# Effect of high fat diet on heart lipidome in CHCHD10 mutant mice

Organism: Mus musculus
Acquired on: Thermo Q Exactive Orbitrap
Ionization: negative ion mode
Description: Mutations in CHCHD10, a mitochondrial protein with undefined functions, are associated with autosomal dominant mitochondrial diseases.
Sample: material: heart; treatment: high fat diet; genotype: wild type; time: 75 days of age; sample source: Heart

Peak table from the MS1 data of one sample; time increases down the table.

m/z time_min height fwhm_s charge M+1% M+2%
942.4959 14.43 4.2e5 14 1 53 -
793.5022 14.43 3.6e5 12 1 58 -
993.4932 14.43 3.1e5 10 1 56 -
987.4775 14.43 1.5e5 9 1 51 -
957.4423 14.43 7.2e4 7 - - -
977.4758 14.43 7.2e4 10 1 72 -
1002.4481 14.43 5.8e4 8 - - -
956.4388 14.43 5.5e4 12 - - -
763.5102 14.45 1.7e5 14 1 40 -
1055.4607 14.45 8.3e4 9 1 60 -
946.4832 14.45 8.2e4 9 1 78 -
984.4833 14.45 5.9e4 5 - - -
831.5021 14.45 5.9e4 7 - - -
736.4930 14.47 2.9e5 13 1 50 13
878.4967 14.47 2.1e5 10 1 46 25
745.5039 14.47 7.6e4 9 1 45 -
1051.4463 14.47 6.1e4 15 - - -
473.2821 14.47 5.8e4 34 - - -
1166.9907 14.47 5.6e4 15 - - -
634.8817 14.49 6.7e4 27 - - -
1165.7205 14.49 6.5e4 11 1 76 -
1103.4696 14.49 5.6e4 16 - - -
983.4606 14.51 1.0e5 18 - - -
248.9217 14.51 8.7e4 20 - - -
1149.4656 14.51 7.6e4 8 - - -
895.4844 14.51 7.0e4 12 - - -
602.8912 14.51 6.0e4 18 - - -
967.4951 14.53 2.2e5 12 - - -
916.5331 14.53 1.1e5 14 - - -
220.8858 14.53 9.5e4 13 - - -
1024.4620 14.53 7.6e4 9 1 84 78
1028.4637 14.53 7.5e4 8 1 56 -
982.4537 14.53 6.2e4 13 - - -
985.4592 14.53 6.0e4 15 - - -
1213.7429 14.53 5.9e4 12 - - -
1019.5094 14.55 5.2e5 15 1 58 -
821.5343 14.55 2.9e5 12 1 67 18
941.4901 14.55 2.3e5 20 - - -
1087.4966 14.55 1.8e5 15 1 51 -
768.4975 14.55 1.7e5 12 1 69 23
1009.4755 14.55 9.6e4 21 - - -
1288.7376 14.55 6.2e4 13 1 75 -
893.5354 14.55 5.9e4 13 1 60 -
968.5119 14.57 7.2e5 15 1 53 16
828.4807 14.57 2.9e5 13 1 47 -
1013.4927 14.57 2.8e5 13 1 52 19
1271.7476 14.57 2.2e5 13 1 64 -
1035.4838 14.57 1.1e5 15 - - -
845.4699 14.57 1.1e5 13 1 37 -
1104.4838 14.57 8.8e4 14 - - -
1050.4407 14.57 6.1e4 14 - - -
1155.4835 14.57 5.5e4 18 - - -
1003.4948 14.59 1.3e5 15 1 52 -
917.5341 14.59 7.0e4 12 - - -
265.1475 14.59 5.5e4 26 - - -
1036.4981 14.61 2.1e5 15 - - -
1197.7489 14.61 1.8e5 12 1 61 -
842.5149 14.61 1.8e5 14 1 49 23
925.5786 14.61 1.5e5 13 1 48 -
1081.4809 14.61 1.3e5 16 1 63 24
791.5174 14.61 1.2e5 12 1 43 -
981.5062 14.61 8.6e4 13 - - -
892.5334 14.61 8.5e4 14 - - -
346.0557 14.61 8.0e4 25 - - -
836.5250 14.61 7.9e4 4 1 59 39
896.4666 14.61 7.7e4 11 1 61 -
1273.7550 14.63 6.3e4 14 - - -
797.5351 14.65 2.0e5 13 - - -
909.5522 14.67 5.2e5 25 1 57 19
924.5765 14.67 2.1e5 14 - - -
977.5389 14.67 6.0e4 14 1 58 -
446.3766 14.69 1.6e5 15 1 40 -
806.5348 14.69 9.7e4 20 - - -
984.5335 14.71 5.4e4 21 1 60 -
347.0396 14.74 8.0e4 34 - - -
804.4808 14.74 5.7e4 8 1 54 -
836.5477 14.76 6.9e5 13 1 48 15
901.5071 14.76 5.7e5 12 1 49 -
782.4984 14.76 3.9e5 14 1 49 16
918.4969 14.76 1.9e5 12 1 49 18
969.4932 14.76 1.5e5 7 1 57 -
693.4714 14.76 1.3e5 12 1 44 -
904.5334 14.76 1.0e5 15 - - -
968.5631 14.76 9.3e4 13 - - -
557.4574 14.76 8.0e4 23 - - -
891.4795 14.76 5.8e4 8 1 47 52
917.5685 14.76 5.7e4 13 - - -
986.4818 14.76 5.7e4 11 1 63 -
748.5142 14.78 1.6e5 13 1 44 -
963.4768 14.78 7.6e4 8 - - -
917.4830 14.78 5.6e4 13 - - -
1003.5246 14.82 2.0e5 14 1 50 33
970.5187 14.82 1.0e5 12 1 61 -
976.5044 14.82 7.7e4 10 - - -
1071.5104 14.82 7.5e4 13 1 61 -
1116.4921 14.82 7.0e4 17 1 62 -
894.5871 14.82 6.2e4 10 1 32 -
986.5351 14.84 6.5e5 14 1 55 -
980.5183 14.84 3.9e5 13 1 53 15
1054.5232 14.84 1.6e5 14 1 93 -
1002.5089 14.84 1.4e5 15 - - -
1037.4923 14.84 1.2e5 13 1 73 -
910.5152 14.84 9.1e4 16 1 59 -
1041.4873 14.84 8.7e4 6 1 68 -
1064.4790 14.84 8.4e4 9 1 85 91
907.5344 14.84 6.5e4 9 - - -
935.5365 14.86 4.9e5 14 1 48 19
934.5219 14.86 3.2e5 15 - - -
908.5187 14.86 2.5e5 14 - - -
996.4911 14.86 2.3e5 7 1 54 70
212.6431 14.86 1.4e5 12 - - -
1048.5052 14.86 1.4e5 15 1 60 34
894.5482 14.86 1.2e5 7 1 50 -
720.4905 14.86 9.8e4 17 - - -
991.6397 14.86 9.4e4 10 1 56 -
790.5400 14.88 3.1e5 12 1 54 -
902.5307 14.90 3.3e5 10 1 46 -
988.5434 14.90 1.1e5 16 1 37 -
964.5399 14.90 1.1e5 13 1 59 49
850.4513 14.90 9.2e4 12 - - -
695.4652 14.94 1.6e5 17 - - -
927.5222 14.96 6.2e5 13 1 53 18
989.4918 14.96 9.0e4 7 - - -
864.5718 14.96 8.9e4 20 1 57 -
719.4877 14.98 2.4e5 20 - - -
995.5073 14.98 1.8e5 10 - - -
944.5097 14.98 1.4e5 14 1 47 -
807.5031 14.98 9.9e4 10 - - -
816.5567 14.98 6.2e4 9 - - -
893.5680 15.00 2.5e5 12 1 35 -
895.5333 15.00 1.0e5 13 1 56 -
830.4957 15.00 8.3e4 17 - - -
1029.5383 15.00 7.3e4 20 - - -
312.1718 15.00 5.7e4 7 - - -
1592.0687 15.02 4.9e5 8 1 93 50
944.5629 15.02 3.7e5 14 1 58 20
863.5647 15.02 2.0e5 13 - - -
710.4779 15.02 1.3e5 10 1 45 -
696.4693 15.02 9.9e4 14 - - -
900.4898 15.02 9.1e4 17 - - -
870.4694 15.04 3.0e5 15 - - -
1542.0544 15.04 1.4e5 12 1 70 -
808.5496 15.04 1.3e5 15 1 58 -
935.4410 15.04 9.5e4 14 - - -
866.5475 15.04 9.0e4 16 - - -
1574.0218 15.05 7.5e5 10 1 107 57
849.5047 15.05 3.2e5 14 - - -
1597.0060 15.05 2.6e5 10 1 47 -
938.4569 15.05 1.6e5 13 - - -
906.4670 15.05 1.3e5 14 1 57 -
1002.4282 15.05 7.6e4 15 - - -
916.4657 15.07 3.6e5 16 1 56 21
923.4868 15.07 3.6e5 16 1 30 -
884.4846 15.07 3.3e5 14 1 47 14
869.5316 15.07 1.0e5 17 - - -
837.4915 15.07 9.5e4 8 - - -
294.1788 15.07 6.4e4 19 - - -
787.0815 15.07 5.8e4 7 - - -
984.4540 15.09 1.5e5 17 1 69 -
973.4420 15.09 1.4e5 12 1 71 35
786.4111 15.09 9.5e4 13 - - -
526.4475 15.11 4.9e5 10 1 55 13
543.4379 15.11 3.8e5 12 1 56 15
844.4667 15.11 2.4e5 15 1 56 54
1596.0007 15.11 2.1e5 12 - - -
516.4184 15.11 1.4e5 12 1 48 36
931.4351 15.11 9.3e4 13 - - -
973.5928 15.11 7.6e4 12 - - -
832.5507 15.11 6.8e4 23 - - -
594.4347 15.11 6.3e4 10 - - -
1012.5509 15.11 6.2e4 16 - - -
1006.4437 15.11 6.1e4 9 - - -
1475.0579 15.11 6.0e4 9 1 103 -
922.4835 15.13 7.2e5 16 - - -
765.5768 15.13 2.2e5 13 1 51 15
939.4734 15.13 2.1e5 14 1 55 -
764.5243 15.13 1.9e5 15 - - -
990.4689 15.13 1.6e5 14 1 69 -
932.4395 15.13 1.5e5 14 1 73 85
887.4597 15.13 1.0e5 15 - - -
812.4859 15.13 9.3e4 12 1 58 -
650.9485 15.13 7.0e4 19 - - -
1041.4286 15.13 5.8e4 13 1 56 -
750.5405 15.15 9.0e4 9 1 53 -
778.5031 15.15 8.9e4 12 - - -
1007.4600 15.15 8.7e4 9 1 37 -
912.4535 15.15 8.1e4 11 - - -
756.4975 15.15 7.0e4 12 1 49 -
832.5136 15.17 2.9e5 12 - - -
758.4978 15.17 2.5e5 13 1 37 -
892.5315 15.17 1.1e5 17 - - -
1052.4404 15.17 6.9e4 10 1 65 -
793.5165 15.17 5.8e4 7 - - -
1000.4267 15.17 5.7e4 6 1 96 -
854.5870 15.17 5.6e4 11 - - -
992.4824 15.19 5.5e4 16 1 36 -
868.5303 15.21 1.5e5 30 - - -
765.5281 15.21 7.9e4 15 - - -
891.5531 15.21 5.9e4 9 - - -
795.5183 15.23 4.9e5 13 1 50 18
804.4808 15.23 1.8e5 10 1 43 -
834.5657 15.23 8.6e4 15 - - -
806.4947 15.23 5.6e4 15 - - -
821.4722 15.23 5.5e4 8 - - -
1568.0682 15.25 1.8e5 10 1 91 48
901.5087 15.25 7.1e4 10 - - -
900.5762 15.27 5.3e5 12 1 57 -
744.4981 15.27 7.1e4 9 - - -
911.5364 15.29 4.4e5 16 - - -
1030.5233 15.29 1.4e5 17 - - -
776.5241 15.29 9.5e4 12 1 44 -
782.5342 15.29 5.9e4 16 - - -
812.5214 15.31 1.0e5 8 1 46 -
941.5382 15.31 8.0e4 10 - - -
1046.4959 15.31 6.4e4 7 - - -
1092.4930 15.31 5.9e4 9 - - -
1047.5106 15.33 7.6e4 9 - - -
953.5097 15.33 5.6e4 10 1 90 41
962.5350 15.35 6.6e5 16 1 46 41
956.5182 15.35 3.3e5 15 1 60 -
910.5199 15.35 3.1e5 14 - - -
858.5650 15.35 2.8e5 13 1 42 -
912.5387 15.35 2.3e5 17 - - -
972.4918 15.35 2.1e5 9 1 71 66
823.5499 15.35 1.7e5 13 - - -
1031.5336 15.35 1.4e5 16 - - -
206.6424 15.35 1.3e5 13 2 41 -
828.4987 15.35 1.1e5 9 - - -
1013.4947 15.35 8.8e4 16 - - -
1017.4877 15.35 8.4e4 8 1 53 -
942.5448 15.35 7.9e4 19 - - -
981.5256 15.35 6.6e4 20 1 31 -
1041.4897 15.35 5.9e4 14 - - -
602.8915 15.35 5.5e4 7 - - -
784.5138 15.37 4.3e5 14 1 38 -
878.5310 15.37 4.2e5 13 1 42 17
766.5374 15.37 3.9e5 14 1 60 16
913.5405 15.37 2.5e5 16 1 52 -
790.5390 15.37 2.1e5 17 - - -
979.5238 15.37 1.7e5 17 - - -
820.5116 15.37 1.6e5 13 - - -
1024.5053 15.37 1.5e5 19 1 67 51
940.5397 15.37 1.3e5 12 - - -
978.5079 15.37 1.2e5 16 - - -
946.5198 15.37 1.1e5 15 1 61 51
959.5262 15.37 9.8e4 13 - - -
967.6393 15.37 9.1e4 12 1 73 -
870.5862 15.37 8.8e4 14 1 59 -
206.8929 15.37 8.3e4 12 2 20 -
804.5179 15.37 5.9e4 12 - - -
827.1921 15.37 5.6e4 9 - - -
870.5479 15.38 2.1e5 9 1 44 -
828.4810 15.38 2.0e5 12 - - -
819.5334 15.38 1.7e5 16 - - -
828.6285 15.38 9.6e4 5 - - -
1014.5002 15.38 9.2e4 16 - - -
969.4920 15.38 8.8e4 10 1 65 -
1042.4822 15.38 8.4e4 17 - - -
1582.1027 15.38 7.6e4 8 1 90 -
774.5053 15.38 6.3e4 10 - - -
886.5160 15.40 1.5e5 16 1 38 30
812.5485 15.42 4.6e5 12 1 42 14
958.5212 15.42 1.9e5 15 - - -
1032.5333 15.42 8.6e4 17 - - -
836.5224 15.44 1.4e5 13 1 64 -
952.5079 15.44 8.5e4 16 - - -
926.5916 15.46 2.3e5 14 1 55 -
686.4769 15.46 1.5e5 10 1 37 -
927.5354 15.46 1.5e5 10 - - -
1566.9652 15.46 9.4e4 188 - - -
1527.0641 15.48 4.5e5 10 1 95 49
1575.0705 15.48 2.5e5 8 1 75 45
791.5431 15.48 1.0e5 19 - - -
1595.0504 15.48 8.7e4 9 1 94 -
346.0553 15.48 6.5e4 27 - - -
909.5504 15.50 1.9e5 15 - - -
845.4264 15.50 1.3e5 12 - - -
847.5503 15.50 8.3e4 17 - - -
695.9940 15.50 6.2e4 10 - - -
231.9315 15.52 2.8e5 97 - - -
886.4317 15.52 1.3e5 12 1 81 41
943.4472 15.52 1.1e5 9 1 53 -
897.4539 15.52 9.6e4 10 - - -
746.4501 15.52 7.1e4 9 - - -
937.5300 15.52 6.0e4 10 1 33 -
830.4808 15.54 7.2e5 10 1 49 11
1492.0118 15.54 4.6e5 9 1 92 45
881.4779 15.54 4.6e5 13 1 54 15
763.5608 15.54 4.5e5 13 1 48 16
875.4604 15.54 2.6e5 12 1 47 17
843.4795 15.54 1.8e5 12 1 61 -
1513.9920 15.54 1.7e5 9 1 84 49
690.0051 15.54 6.8e4 15 - - -
899.4721 15.54 6.4e4 8 - - -
718.4820 15.56 6.4e5 13 1 47 14
803.4616 15.56 2.4e5 13 1 36 35
949.4661 15.56 1.3e5 12 1 44 -
326.1873 15.56 7.9e4 20 - - -
871.4475 15.56 6.5e4 13 - - -
1533.0143 15.56 6.4e4 9 1 106 -
844.4213 15.58 1.3e5 12 - - -
865.4612 15.58 8.5e4 12 1 53 -
808.5502 15.58 6.7e4 14 - - -
840.4249 15.58 6.3e4 14 - - -
970.5251 15.58 5.5e4 9 - - -
953.5381 15.60 1.7e5 11 1 54 -
1263.7179 15.60 1.1e5 9 1 96 52
1068.6689 15.60 8.9e4 12 - - -
786.4732 15.60 7.4e4 13 - - -
248.9215 15.60 7.1e4 22 - - -
1518.0315 15.60 5.4e4 7 1 90 -
1165.6900 15.62 1.5e5 14 1 67 29
910.5588 15.62 9.9e4 16 - - -
939.5252 15.62 9.3e4 12 - - -
749.4945 15.62 6.7e4 12 1 52 -
838.5606 15.64 5.0e5 16 1 47 -
839.5042 15.64 2.1e5 12 1 52 -
832.5488 15.64 1.6e5 12 1 43 -
969.5642 15.64 1.3e5 11 - - -
856.4977 15.64 1.1e5 13 - - -
265.1475 15.64 6.5e4 16 - - -
312.1717 15.64 6.2e4 23 - - -
906.5500 15.64 5.6e4 8 - - -
880.5103 15.66 1.5e5 12 1 47 15
861.5846 15.66 7.2e4 13 - - -
1248.7269 15.68 1.7e5 12 1 44 -
748.4903 15.68 1.0e5 6 - - -
634.8809 15.68 9.7e4 20 1 38 28
1509.0144 15.68 8.4e4 11 1 108 -
866.5912 15.68 6.8e4 9 - - -
840.5669 15.70 7.5e4 17 - - -
602.4822 15.70 6.7e4 11 - - -
1500.0499 15.70 6.6e4 8 1 93 -
907.4927 15.70 6.5e4 11 - - -
931.9965 15.70 6.0e4 10 - - -
712.4929 15.71 4.3e5 15 1 46 11
808.5141 15.71 3.3e5 16 1 49 -
838.5192 15.71 2.3e5 13 - - -
860.5814 15.71 1.2e5 14 - - -
960.4541 15.71 1.0e5 13 1 64 -
966.4724 15.71 9.9e4 10 1 55 -
1545.0750 15.71 9.0e4 14 1 37 -
914.4567 15.71 8.7e4 12 - - -
910.4389 15.71 6.7e4 9 1 61 52
826.5003 15.71 6.2e4 10 - - -
784.5484 15.71 5.9e4 8 - - -
971.5779 15.71 5.7e4 13 1 62 -
379.2681 15.71 5.6e4 19 - - -
847.4862 15.73 5.3e5 12 1 58 14
898.4847 15.73 4.2e5 10 1 55 -
843.5101 15.73 2.5e5 10 1 51 19
1526.0208 15.73 2.3e5 10 1 97 39
1247.7242 15.73 2.3e5 13 - - -
820.4677 15.73 1.6e5 12 1 59 35
904.5988 15.73 1.5e5 14 - - -
915.4736 15.73 1.2e5 10 1 53 -
851.5200 15.73 9.8e4 10 1 44 -
1548.0010 15.73 9.7e4 7 1 90 80
949.4411 15.73 8.2e4 10 1 74 -
294.1788 15.73 7.8e4 19 - - -
882.4659 15.73 7.4e4 8 - - -
1561.0198 15.73 6.5e4 7 1 92 -
821.5293 15.75 2.8e5 13 1 54 16
860.4848 15.75 2.2e5 12 1 51 -
892.4662 15.75 2.1e5 10 1 44 34
1517.0555 15.75 2.1e5 9 1 98 65
825.5046 15.75 2.0e5 12 1 38 -
846.4701 15.75 1.6e5 14 - - -
898.5519 15.75 1.6e5 15 1 34 -
837.4929 15.75 1.5e5 13 - - -
1508.0914 15.75 1.0e5 9 1 95 63
931.4952 15.75 8.9e4 9 1 37 -
473.2821 15.75 7.1e4 33 - - -
811.4979 15.75 6.9e4 10 - - -
1539.0368 15.77 1.4e5 9 1 95 59
950.5839 15.77 9.2e4 10 1 56 -
803.5494 15.77 8.5e4 12 - - -
970.5742 15.77 7.8e4 15 - - -
907.4378 15.77 6.3e4 9 1 92 72
905.4815 15.77 5.6e4 10 - - -
753.6124 15.79 1.0e5 10 - - -
1544.0709 15.79 8.3e4 13 - - -
1552.0405 15.79 7.4e4 8 1 73 -
751.5284 15.79 5.7e4 6 - - -
890.5534 15.81 2.3e5 9 1 57 -
795.5585 15.81 1.6e5 8 - - -
873.4993 15.81 1.2e5 10 1 53 -
762.5658 15.81 1.0e5 12 - - -
753.5985 15.81 8.3e4 9 - - -
1074.5224 15.81 6.9e4 5 - - -
740.5246 15.81 6.7e4 8 - - -
768.5397 15.81 6.5e4 7 - - -
859.4880 15.81 6.4e4 21 - - -
900.4897 15.81 6.2e4 13 - - -
893.5666 15.83 7.2e5 8 1 43 -
961.5503 15.83 2.2e5 6 - - -
1012.5486 15.83 1.9e5 7 1 62 -
928.5462 15.83 1.2e5 7 1 58 -
864.5754 15.83 8.0e4 14 1 52 -
842.4953 15.83 6.7e4 8 - - -
